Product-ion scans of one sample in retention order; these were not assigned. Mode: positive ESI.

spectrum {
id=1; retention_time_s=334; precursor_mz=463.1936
             m/z    INTENSITY (%)
        105.0336                5
        151.0704                5
        159.1183                5
        180.0873                6
        192.1045                6
        207.0675                4
        215.0789                4
        225.0549                5
        231.0167                4
        233.0838               11
        234.0782                5
        241.0397                5
        248.2001                4
        250.1542                4
        261.1142                9
        265.0510                4
        265.1191                5
        272.1216                5
        279.1012                5
        292.9127                4
        293.0398                4
        320.1003                4
        327.1925                4
        338.9885                4
        343.2253                8
        347.1102               19
        362.7939                4
        365.0208                5
        365.1387                4
        371.0810                4
        380.8563                5
        381.1056                3
        382.1635                3
        459.3372                4
        461.2776                4
        463.1942              100
}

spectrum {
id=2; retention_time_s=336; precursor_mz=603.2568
             m/z    INTENSITY (%)
        159.0878                5
        211.1428                4
        261.1090               18
        262.1190                6
        313.1331                4
        337.1078                9
        353.0978                9
        365.1328              100
        366.1396               19
        367.1411                8
        601.3292                5
}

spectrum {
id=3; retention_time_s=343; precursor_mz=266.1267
             m/z    INTENSITY (%)
         89.0238               32
         99.0098               26
        107.0891                7
        110.9768                9
        111.0435                6
        118.0111                7
        126.9660               10
        127.0144                9
        128.9861               12
        143.0368               14
        144.9804                9
        147.0336                8
        149.0499               11
        154.9632                8
        162.9923               15
        165.0045               13
        167.0560                9
        172.9768               20
        179.0661                6
        180.9994               16
        183.0407               11
        198.9996                6
        201.0444               19
        203.0646                7
        205.0393                6
        208.9946               16
        211.0282                8
        219.0533               59
        220.0560               10
        221.0660               15
        227.0090               13
        229.0353                8
        237.0634              100
        238.0660               13
        241.0582                6
        247.0499               12
}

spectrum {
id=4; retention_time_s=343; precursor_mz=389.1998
             m/z    INTENSITY (%)
        113.0598                6
        137.0084                5
        140.0111                8
        149.0047                5
        149.0600                8
        154.0022               27
        163.0070               19
        180.9987                6
        182.0304               18
        183.0308               10
        190.0635                6
        190.9838                9
        201.0434               10
        207.0515                7
        210.0600               12
        219.0513               33
        220.0548                7
        225.0636               12
        237.0651              100
        238.0701                6
        247.0458               14
        261.1010                6
        265.0592               27
        269.1354                6
        273.0896                8
        283.0681                8
        303.1113               13
        307.0060               10
        321.1212               41
        321.2036                8
        322.1239                6
        329.1503               23
        349.1092                9
        363.0584               13
        387.2339                7
        389.2032               10
}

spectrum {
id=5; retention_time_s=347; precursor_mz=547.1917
             m/z    INTENSITY (%)
        233.0765               17
        337.1030              100
        338.1071               21
}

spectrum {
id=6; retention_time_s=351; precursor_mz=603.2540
             m/z    INTENSITY (%)
         89.0628                6
        107.0838               10
        150.0669                4
        171.1010                4
        227.1264                7
        233.1866                5
        244.1461                5
        261.1077               28
        288.1662                5
        293.2074                7
        306.1733                5
        337.1024               28
        365.1343              100
        365.1946                6
        366.1374               31
        367.1420               10
        394.1077                4
        420.2563                5
        425.3472                5
}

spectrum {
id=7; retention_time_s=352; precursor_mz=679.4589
             m/z    INTENSITY (%)
        335.0876                4
        337.1046               53
        338.1082               10
        365.1343              100
        366.1375               22
        367.1385                6
        679.4620               32
}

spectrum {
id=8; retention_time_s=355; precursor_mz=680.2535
             m/z    INTENSITY (%)
        337.1026               53
        338.1047               10
        365.1351              100
        366.1363               20
        367.1408                4
}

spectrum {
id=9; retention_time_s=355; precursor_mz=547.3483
             m/z    INTENSITY (%)
        233.0770               21
        307.0910                9
        308.0953                4
        337.1037              100
        338.1041               24
        339.1073                5
        545.3184                6
}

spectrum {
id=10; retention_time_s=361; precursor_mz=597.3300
             m/z    INTENSITY (%)
        112.0393                4
        125.0935                5
        163.0735                8
        164.9196                6
        183.1138                6
        189.1102                6
        199.0994                4
        208.9628                4
        217.0475                4
        224.0308                4
        227.1287               21
        228.1281                5
        237.1100                4
        247.0984                5
        256.0372                4
        263.0244                4
        285.1205                8
        307.0733                3
        328.1821                4
        337.1070               13
        365.1300                7
        366.1577                4
        367.3064                4
        371.1174                4
        371.1949                8
        381.9650                4
        388.2460                6
        399.2297                4
        409.2138               37
        410.2168                8
        437.2118               11
        438.2165                7
        455.1990                4
        455.2435                4
        594.2815                5
        597.3223              100
}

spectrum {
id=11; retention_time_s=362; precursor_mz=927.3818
             m/z    INTENSITY (%)
        121.0658                5
        125.0939                3
        159.0862                4
        184.0688                4
        221.1248                5
        285.2124                3
        298.8962                3
        303.1557                3
        305.1871                5
        314.0141                4
        315.2019                3
        337.1036               11
        347.1441                3
        365.1365                8
        365.2078                4
        426.2301                5
        445.2313                3
        446.0633                3
        486.2597                3
        513.1185                3
        566.7648                3
        597.3201                3
        602.9421                4
        612.3733                3
        613.2921                4
        641.2679                3
        649.9048                3
        667.7032                3
        700.6303                3
        807.3588                3
        815.2289                3
        867.3652               12
        868.3580                8
        869.3520                5
        923.0118               20
        927.3818              100
}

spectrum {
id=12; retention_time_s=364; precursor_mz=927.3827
             m/z    INTENSITY (%)
         91.0574                1
         95.0506                3
        167.1133                1
        194.1059                2
        207.1181                1
        248.1497                2
        252.1570                1
        254.8974                1
        281.1458                1
        321.1683                2
        323.2059                1
        337.1036                4
        338.1053                3
        366.2122                3
        367.2240                1
        369.0912                1
        425.2339                2
        451.2809                1
        458.2294                2
        485.2521                2
        486.2666                1
        546.2880                1
        606.2992                2
        620.3225                1
        656.3400                2
        664.0415                1
        665.3134                2
        808.3522                2
        808.4018                1
        827.4652                1
        866.3492                2
        867.3659               16
        868.3743                4
        923.0198               10
        924.0068                6
        927.3833              100
}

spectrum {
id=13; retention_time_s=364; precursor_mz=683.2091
             m/z    INTENSITY (%)
        217.0450               36
        335.2168                5
        337.1034              100
        338.1058               30
        365.1337               23
        366.0988                9
        366.1381               18
        367.1424                5
        369.0917               22
}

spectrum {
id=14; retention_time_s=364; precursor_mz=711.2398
             m/z    INTENSITY (%)
        149.0604                6
        217.0465               33
        218.0479                6
        337.1005                4
        365.0995               43
        365.1341              100
        366.1370               42
        367.1423                4
        369.0935               14
        395.1664                7
        397.1846                4
        653.2629                4
}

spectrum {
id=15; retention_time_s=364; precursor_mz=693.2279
             m/z    INTENSITY (%)
         87.0411                4
        149.0596                7
        184.0708                5
        217.0382                5
        337.1049              100
        338.1084               14
        349.1588                4
        365.0958                7
        365.1387               20
        379.1115               12
        381.1299               14
        434.3015                4
        437.1906               10
        468.1739                4
        691.3721                5
        691.4280               10
}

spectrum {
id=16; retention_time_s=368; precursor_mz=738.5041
             m/z    INTENSITY (%)
        149.0980                6
        209.0832                4
        214.1210                4
        219.1373                6
        221.1089                5
        239.1175                4
        252.1714                5
        279.2273                4
        337.1021                6
        349.1602                4
        371.2135                4
        379.1752                4
        380.4662                4
        381.1279               44
        382.1456                6
        385.2237                4
        393.2272                4
        395.1109               13
        395.1579                7
        397.2275                6
        423.1957                4
        428.9997                4
        437.1842                4
        453.1761                9
        453.2572                4
        457.1258                4
        476.7618                4
        481.1267                4
        482.1994                4
        506.2916                4
        538.0637                5
        543.1901                6
        641.2725                4
        642.6417                4
        702.0578                4
        738.5020              100
}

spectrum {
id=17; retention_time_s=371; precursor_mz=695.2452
             m/z    INTENSITY (%)
        337.1037               19
        338.1058                6
        381.1298              100
        382.1356               18
}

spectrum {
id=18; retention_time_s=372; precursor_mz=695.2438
             m/z    INTENSITY (%)
        337.1050               18
        338.1050                5
        381.1297              100
        382.1323               20
        383.1368                5
}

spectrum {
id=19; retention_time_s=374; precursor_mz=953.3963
             m/z    INTENSITY (%)
         91.0555                7
         96.0451                5
        157.0643                5
        161.1347                5
        195.1102                5
        253.1524                5
        259.1567                5
        269.1158                5
        277.1438                7
        318.2979               12
        328.1944                7
        335.2140                5
        357.1964                5
        367.2213                7
        381.1398               20
        449.2299                6
        451.2517                6
        472.1380                5
        496.2860                7
        497.2822                5
        512.2885                5
        516.3026                4
        529.2088                5
        530.6874                5
        537.3004                5
        552.2748                6
        576.2336                6
        593.3018                5
        639.4670                5
        676.6830                6
        685.3002                5
        818.9258                5
        872.3890                5
        893.3826               13
        950.3325                5
        953.4076              100
}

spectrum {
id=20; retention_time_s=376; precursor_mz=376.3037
             m/z    INTENSITY (%)
        105.0333              100
        105.0721               10
        106.0307                8
        121.0275               89
        121.0821               10
        133.0993                9
        135.1077                9
        136.9204                9
        149.0602               41
        154.9373               18
        162.1281                7
        163.0746               50
        164.0471                9
        164.0867                7
        167.0349                9
        179.0701               47
        181.0307                9
        190.9517               14
        202.1045               13
        208.0954                7
        208.9637               14
        210.0616                9
        236.9774                7
        245.1346                7
        247.0948                8
        251.1021                9
        254.2893                8
        267.1505                7
        267.8247                7
        311.0307                9
        341.1309               16
        356.2146                7
        359.1362                9
        359.3470                7
        360.1402                8
        360.2236                8
}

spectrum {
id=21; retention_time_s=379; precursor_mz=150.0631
             m/z    INTENSITY (%)
         77.0374               25
         91.0521                5
        105.0339              100
        106.0365                7
        107.0408                5
        134.0961               12
        135.1201                5
}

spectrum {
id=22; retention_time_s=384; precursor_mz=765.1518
             m/z    INTENSITY (%)
        451.0353               31
        452.0361                7
        469.0465              100
        470.0506               18
        471.0438                7
}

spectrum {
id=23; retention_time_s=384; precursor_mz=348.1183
             m/z    INTENSITY (%)
         91.0968                4
         95.0850                5
        105.0332               42
        106.0332                5
        107.0397                7
        109.0620                6
        111.1155                4
        137.0008                5
        141.0942                6
        149.0602              100
        149.0949                5
        150.0626                9
        151.0660                4
        163.0806                7
        163.1029                6
        164.0751                5
        177.0901                5
        189.0343                6
        198.0793                8
        199.0455               16
        200.0519                5
        201.0426                9
        207.0551                8
        225.0553                6
        253.0689                6
        257.0752                4
        269.0907                4
        277.0185                5
        277.0915                7
        278.0898                4
        289.0359                4
        295.0089                4
        295.0975               19
        296.1072                6
        305.2342                5
}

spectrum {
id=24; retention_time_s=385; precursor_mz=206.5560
             m/z    INTENSITY (%)
        105.0334              100
        106.0377                8
        106.9699                6
        108.1352                5
        117.0089                6
        118.9883                7
        121.0945                4
        139.0091                4
        147.9808               10
        148.0849                5
        153.0065                4
        153.0537                5
        160.9898               32
        165.9905               12
        178.9998               41
        179.0803                6
        184.0034               10
        191.0603                5
        197.0125               76
        198.0179               10
        199.0450               20
        200.0457                5
        200.9853                5
        202.0148               22
        203.0190                8
}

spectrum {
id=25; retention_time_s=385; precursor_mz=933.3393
             m/z    INTENSITY (%)
        619.2223              100
        620.2255               33
        621.2250               15
        637.2327               23
        638.2416                5
        669.3280                4
}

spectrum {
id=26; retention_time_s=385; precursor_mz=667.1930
             m/z    INTENSITY (%)
        337.1045               62
        338.1081                9
        351.1181               27
        351.2098                4
        352.1217                4
        353.0759              100
        354.0810               24
        355.0752                9
        355.2207                4
        369.2029                5
        373.2256               18
        374.2279                6
        391.2358               11
        665.4393               11
}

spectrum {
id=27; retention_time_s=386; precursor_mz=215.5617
             m/z    INTENSITY (%)
         77.0398                6
        105.0107                5
        105.0332               65
        105.0750                6
        106.0344               20
        108.9524                6
        117.0694                6
        135.0465                7
        160.9901               37
        163.0240                6
        167.9770                9
        172.0865                6
        178.9998               74
        179.9861                4
        180.0059                7
        184.0051               33
        196.8291                5
        197.0112              100
        197.1539                5
        200.0533                6
        201.0240                4
        202.0132               16
        203.0167                5
        208.9668                7
}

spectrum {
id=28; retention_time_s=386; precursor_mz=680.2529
             m/z    INTENSITY (%)
        337.1040               46
        338.1071                9
        365.1344              100
        366.1401               20
}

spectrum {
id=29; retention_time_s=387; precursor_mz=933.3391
             m/z    INTENSITY (%)
        137.1009                4
        338.0955                7
        341.6975                4
        342.1494                4
        443.0996                4
        455.2341                6
        470.0604                5
        473.1911                4
        532.7070                5
        619.2234              100
        620.2259               50
        620.3317                4
        621.2279                9
        622.2333                5
        622.8328                4
        623.2549                4
        623.2927                5
        637.2397               14
        638.2465               11
        639.2643                5
        753.6113                4
        844.3782                5
}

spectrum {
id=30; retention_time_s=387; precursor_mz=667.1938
             m/z    INTENSITY (%)
        149.0600                4
        337.1035              100
        338.1079               21
        351.1205                4
        353.0781               33
        354.0793                6
        373.2215                5
        665.4421                9
}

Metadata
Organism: Homo sapiens
MS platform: maXis
Study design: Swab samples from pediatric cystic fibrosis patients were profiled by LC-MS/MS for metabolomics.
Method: maXis LC-MS/MS
Clinical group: pediatric cystic fibrosis
Title: Pediatric CF samples
Tags: Cystic fibrosis, pediatric
Accession: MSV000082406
